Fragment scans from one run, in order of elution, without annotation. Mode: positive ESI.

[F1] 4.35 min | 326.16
strong (>30%): 95.086 175.112 203.107 280.154 326.160
medium (5-30%): 161.096 193.122 202.123 248.129 308.149

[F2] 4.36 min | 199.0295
strong (>30%): 106.992 125.003 158.003
medium (5-30%): 97.008 176.014

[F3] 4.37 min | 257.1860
strong (>30%): 98.096
medium (5-30%): 81.070 100.076 128.071 208.133 212.165 222.149 240.160
weak (<5%): 111.044 225.160

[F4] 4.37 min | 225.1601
strong (>30%): 98.097 208.133
medium (5-30%): 100.076 111.044 128.071 180.139 196.962 214.973 225.161

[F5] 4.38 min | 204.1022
strong (>30%): 130.065 204.102
medium (5-30%): 75.044

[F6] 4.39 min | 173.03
strong (>30%): 122.019 150.014
medium (5-30%): 99.003 132.004

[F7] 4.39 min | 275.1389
strong (>30%): 228.090 229.098 242.105 257.129 275.139
medium (5-30%): 200.094 212.107 229.135 239.119 247.076

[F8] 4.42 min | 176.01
strong (>30%): 106.992 125.003
medium (5-30%): 97.008 148.019 158.003 176.014
weak (<5%): 78.997

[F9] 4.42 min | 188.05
strong (>30%): 173.024 188.048
medium (5-30%): 124.015 144.021 156.102
weak (<5%): 147.032

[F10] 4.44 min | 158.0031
strong (>30%): 97.008 106.992 125.002
medium (5-30%): 78.997

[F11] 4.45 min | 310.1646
strong (>30%): 178.086 238.108 310.165
medium (5-30%): 132.081 164.071 192.102 206.082 246.112 264.124 292.119

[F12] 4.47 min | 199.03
strong (>30%): 106.992 125.003 158.003 176.014
medium (5-30%): 97.008

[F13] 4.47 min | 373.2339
strong (>30%): 114.092 210.149
medium (5-30%): 100.112 182.154 228.160 242.139 337.212 355.224 373.234
weak (<5%): 128.071

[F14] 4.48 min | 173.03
strong (>30%): 122.019 150.014
medium (5-30%): 99.003 132.004

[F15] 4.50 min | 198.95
strong (>30%): 106.992 125.003 158.003
medium (5-30%): 97.008 176.014

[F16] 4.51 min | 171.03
strong (>30%): 97.008 120.024 130.008 148.019
medium (5-30%): 78.997

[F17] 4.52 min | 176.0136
strong (>30%): 106.992 125.003
medium (5-30%): 97.008 148.019 158.003 176.014
weak (<5%): 78.997

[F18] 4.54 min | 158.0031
strong (>30%): 97.008 106.992 125.002
medium (5-30%): 78.997

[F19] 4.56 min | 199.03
strong (>30%): 106.992 125.003 158.003
medium (5-30%): 97.008 176.014

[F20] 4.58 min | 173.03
strong (>30%): 122.019 150.014
medium (5-30%): 99.003 132.004

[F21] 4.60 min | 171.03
strong (>30%): 97.008 120.024 130.008 148.019
medium (5-30%): 78.997

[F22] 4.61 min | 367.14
strong (>30%): 215.107 229.123 257.117 285.113 303.123 321.134 331.118 331.150 349.130 349.167

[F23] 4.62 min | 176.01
strong (>30%): 106.992 125.003
medium (5-30%): 97.008 148.019 158.003 176.014
weak (<5%): 78.997

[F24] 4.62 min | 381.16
strong (>30%): 215.107 229.124 271.133 275.129 299.128 317.139 335.150 345.134 363.146 381.155

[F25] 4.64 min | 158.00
strong (>30%): 97.008 106.992 125.002
medium (5-30%): 78.997

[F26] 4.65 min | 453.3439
strong (>30%): 435.334 453.344
medium (5-30%): 100.112 182.154 209.165 210.149 226.192 326.280 336.228
weak (<5%): 139.087

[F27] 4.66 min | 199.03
strong (>30%): 106.992 125.003 158.003
medium (5-30%): 97.008 176.014
weak (<5%): 78.997

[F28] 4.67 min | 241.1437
strong (>30%): 99.044 107.086 125.096 167.071 181.086 205.123 222.961 223.133
medium (5-30%): 135.081 139.076

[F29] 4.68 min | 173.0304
strong (>30%): 122.019 150.014
medium (5-30%): 99.003 132.004

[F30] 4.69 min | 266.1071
strong (>30%): 182.050 266.107
medium (5-30%): 231.070 248.096

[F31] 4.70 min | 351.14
strong (>30%): 171.117 241.122 259.132 287.129 305.139 315.123 333.135 351.145
medium (5-30%): 86.097 157.101

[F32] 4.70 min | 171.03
strong (>30%): 97.008 120.024 130.008 148.019
medium (5-30%): 78.997

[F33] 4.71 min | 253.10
strong (>30%): 107.047
medium (5-30%): 177.089 195.100
weak (<5%): 207.101 235.133

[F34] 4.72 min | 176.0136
strong (>30%): 106.992 125.003
medium (5-30%): 97.008 148.019 158.003 176.014
weak (<5%): 78.997

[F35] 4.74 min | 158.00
strong (>30%): 97.008 106.992 125.002
medium (5-30%): 78.997

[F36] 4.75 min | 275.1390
strong (>30%): 242.105 257.128
medium (5-30%): 114.092 115.095 187.066 212.107 228.090 229.098 229.134 232.149

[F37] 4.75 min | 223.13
strong (>30%): 178.971 223.133
medium (5-30%): 163.112 166.971 167.071 176.981 177.127 194.966 199.997 205.122

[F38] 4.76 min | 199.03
strong (>30%): 106.992 125.003 158.003
medium (5-30%): 97.008 176.014

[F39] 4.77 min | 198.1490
strong (>30%): 170.154
medium (5-30%): 88.112 174.985 198.149
weak (<5%): 85.065 152.144

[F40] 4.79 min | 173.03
strong (>30%): 122.019 150.014
medium (5-30%): 99.003 132.004

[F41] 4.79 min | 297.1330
strong (>30%): 107.049 135.044 137.096 177.055 195.065 205.050 215.107 223.061 279.123 297.132

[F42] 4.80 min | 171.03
strong (>30%): 97.008 120.024 130.008 148.019
medium (5-30%): 78.997

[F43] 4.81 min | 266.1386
strong (>30%): 133.101 193.123 266.141
medium (5-30%): 105.070 119.086 147.117 175.112 196.962 214.973 248.129

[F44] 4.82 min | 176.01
strong (>30%): 106.992 125.003
medium (5-30%): 97.008 148.019 158.003 176.014
weak (<5%): 78.997 166.029

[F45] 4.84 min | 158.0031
strong (>30%): 97.008 106.992 125.002
medium (5-30%): 78.997

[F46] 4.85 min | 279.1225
strong (>30%): 215.107 223.060 261.112 279.122
medium (5-30%): 105.070 145.101 163.112 173.096 233.116 243.101

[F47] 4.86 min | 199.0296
strong (>30%): 106.992 125.003 158.003
medium (5-30%): 97.008 176.014

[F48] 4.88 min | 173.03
strong (>30%): 122.019 150.014
medium (5-30%): 99.003 132.004

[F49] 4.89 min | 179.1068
strong (>30%): 133.101 161.096 179.107
medium (5-30%): 91.054 93.070 105.070 107.086 109.065 119.086 123.081

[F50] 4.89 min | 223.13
strong (>30%): 178.971
medium (5-30%): 163.112 166.971 176.981 194.966 199.997 223.132
weak (<5%): 196.982 205.122

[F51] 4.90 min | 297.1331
strong (>30%): 107.049 135.044 137.096 177.055 195.065 205.050 215.107 223.060 279.122 297.132

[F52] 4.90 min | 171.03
strong (>30%): 97.008 120.024 130.008 148.019
medium (5-30%): 78.997

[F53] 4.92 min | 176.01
strong (>30%): 106.992 125.003
medium (5-30%): 97.008 148.019 158.003 176.014
weak (<5%): 78.997 166.029

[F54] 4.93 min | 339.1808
strong (>30%): 149.060 261.149 303.159
medium (5-30%): 123.044 151.076 177.055 191.107 219.102 235.133 277.143

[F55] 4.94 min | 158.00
strong (>30%): 97.008 106.992 125.002
medium (5-30%): 78.997

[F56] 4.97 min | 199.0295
strong (>30%): 106.992 125.003 158.003
medium (5-30%): 97.008 176.013
weak (<5%): 78.997

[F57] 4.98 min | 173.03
strong (>30%): 122.019 150.014
medium (5-30%): 99.003 132.004

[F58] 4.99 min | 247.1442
strong (>30%): 202.123 230.118 247.145
medium (5-30%): 174.092 174.128 212.107
weak (<5%): 176.107 200.094

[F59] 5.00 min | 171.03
strong (>30%): 97.008 120.024 130.008 148.019
medium (5-30%): 78.997 83.086

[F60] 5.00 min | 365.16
strong (>30%): 301.144 329.139 347.151 365.160
medium (5-30%): 159.116 173.096 241.123 255.138 283.133 319.042

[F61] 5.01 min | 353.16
strong (>30%): 187.112 229.122 243.138 271.133 275.128 289.144 317.139 335.150 335.241 353.158

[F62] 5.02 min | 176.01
strong (>30%): 106.992 125.003
medium (5-30%): 97.008 148.019 158.003 176.014
weak (<5%): 78.997 166.029

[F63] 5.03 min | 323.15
strong (>30%): 305.139 323.149
medium (5-30%): 171.117 203.107 217.123 231.138 259.133 277.145 287.128 291.090

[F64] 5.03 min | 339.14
strong (>30%): 215.107 229.122 257.118 275.128 303.123 303.159 321.134 339.144
medium (5-30%): 293.138 321.170

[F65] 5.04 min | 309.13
strong (>30%): 101.060 245.117 263.164 291.123 309.132
medium (5-30%): 117.055 203.107 217.123 277.153 291.160

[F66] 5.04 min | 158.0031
strong (>30%): 97.008 106.992 125.002
medium (5-30%): 78.997

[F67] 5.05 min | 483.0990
strong (>30%): 325.176 355.187 483.099
medium (5-30%): 257.113 281.150 310.152 341.172
weak (<5%): 266.163 325.142

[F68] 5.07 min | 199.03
strong (>30%): 106.992 125.003 158.003
medium (5-30%): 97.008 176.014
weak (<5%): 78.997

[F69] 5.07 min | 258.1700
strong (>30%): 98.097
medium (5-30%): 81.070 130.123 208.134 212.165 222.149 240.160
weak (<5%): 180.139 226.144

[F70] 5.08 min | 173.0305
strong (>30%): 122.019 150.014
medium (5-30%): 99.003 132.004

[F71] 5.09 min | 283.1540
strong (>30%): 163.112 181.122 209.081 265.144 283.153
medium (5-30%): 103.039 163.076 181.086 191.071 247.133

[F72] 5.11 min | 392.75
strong (>30%): 89.060 93.070 119.086 149.024 283.132 311.127 329.139 347.149 357.135 375.144

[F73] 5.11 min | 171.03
strong (>30%): 97.008 120.024 130.008 148.019
medium (5-30%): 78.997

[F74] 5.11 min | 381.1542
strong (>30%): 157.102 257.118 271.133 289.143 299.129 317.138 345.134 363.144 363.183 381.154

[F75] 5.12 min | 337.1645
strong (>30%): 273.149 319.118 319.155 337.164
medium (5-30%): 173.096 255.137 277.142 291.122 291.159 301.143

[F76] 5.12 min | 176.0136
strong (>30%): 106.992 125.003
medium (5-30%): 97.008 148.019 158.003 176.014
weak (<5%): 78.997 166.029

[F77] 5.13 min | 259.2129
strong (>30%): 114.066 124.076 168.139 200.165 210.160 259.213
medium (5-30%): 84.045 97.101 114.128 242.186

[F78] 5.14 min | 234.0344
strong (>30%): 211.018 229.029
medium (5-30%): 84.960 97.008 105.034 183.024 201.034 210.951 228.964 234.036

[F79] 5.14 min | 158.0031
strong (>30%): 97.008 106.992 125.002
medium (5-30%): 78.997

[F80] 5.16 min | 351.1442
strong (>30%): 241.097 243.113 257.130 287.128 305.138 315.123 319.128 333.134 333.172 351.143

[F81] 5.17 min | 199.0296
strong (>30%): 106.992 125.003 158.003
medium (5-30%): 97.008 176.014

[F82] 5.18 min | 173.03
strong (>30%): 122.019 150.014
medium (5-30%): 99.003 132.004

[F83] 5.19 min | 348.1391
strong (>30%): 267.081 325.123
medium (5-30%): 285.091 289.102 307.112
weak (<5%): 292.089

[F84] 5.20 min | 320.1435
strong (>30%): 239.086 257.097 279.117 297.128 320.145

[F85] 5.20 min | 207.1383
strong (>30%): 85.029 119.086 147.081 149.096 161.097 189.128 207.138
medium (5-30%): 105.070 123.081 161.133

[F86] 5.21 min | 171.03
strong (>30%): 97.008 120.024 130.008 148.019
medium (5-30%): 78.997

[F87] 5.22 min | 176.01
strong (>30%): 106.992 125.003
medium (5-30%): 97.008 148.019 158.003 176.014
weak (<5%): 78.997 166.029

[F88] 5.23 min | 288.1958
strong (>30%): 212.144 288.196
medium (5-30%): 225.149 252.175 270.185
weak (<5%): 99.044 167.107 174.128 197.120 209.120

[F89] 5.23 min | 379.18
strong (>30%): 287.128 315.123 315.159 319.127 333.133 343.155 347.123 361.127 361.167 379.175

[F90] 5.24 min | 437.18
strong (>30%): 109.065 121.065 123.081 201.092 355.155 373.169 391.135 401.160 419.174 437.184

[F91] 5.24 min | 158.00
strong (>30%): 97.008 106.992 125.002
medium (5-30%): 78.997

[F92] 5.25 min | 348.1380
strong (>30%): 267.081 325.123
medium (5-30%): 285.092 289.101 307.112
weak (<5%): 292.088 325.068

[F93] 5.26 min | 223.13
strong (>30%): 178.971
medium (5-30%): 163.112 166.971 176.981 194.966 199.997
weak (<5%): 196.982 223.133

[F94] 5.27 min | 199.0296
strong (>30%): 106.992 125.003 158.003
medium (5-30%): 97.008 176.014

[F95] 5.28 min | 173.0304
strong (>30%): 122.019 150.014
medium (5-30%): 99.003 132.004

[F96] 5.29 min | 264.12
strong (>30%): 222.961
medium (5-30%): 173.006 178.971 204.102 240.972 241.105 264.123

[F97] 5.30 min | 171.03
strong (>30%): 97.008 120.024 130.008 148.019
medium (5-30%): 78.997

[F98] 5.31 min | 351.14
strong (>30%): 241.123 259.134 287.129 305.138 315.123 315.159 333.134 333.171 351.143
medium (5-30%): 145.101

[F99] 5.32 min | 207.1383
strong (>30%): 119.086 123.081 149.096 151.076 161.133 189.128 207.138
medium (5-30%): 105.070 147.081 161.096

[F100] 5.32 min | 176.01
strong (>30%): 106.992 125.003
medium (5-30%): 97.008 148.019 158.003 176.014
weak (<5%): 78.997 166.029

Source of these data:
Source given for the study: Pseudonitzschia
Mass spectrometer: Q-Exactive
Run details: extract: unfiltered; material: coastal seawater dissolved organic matter; setting: coastal seawater site
Dataset: Pseudonitzschia Metabolomes
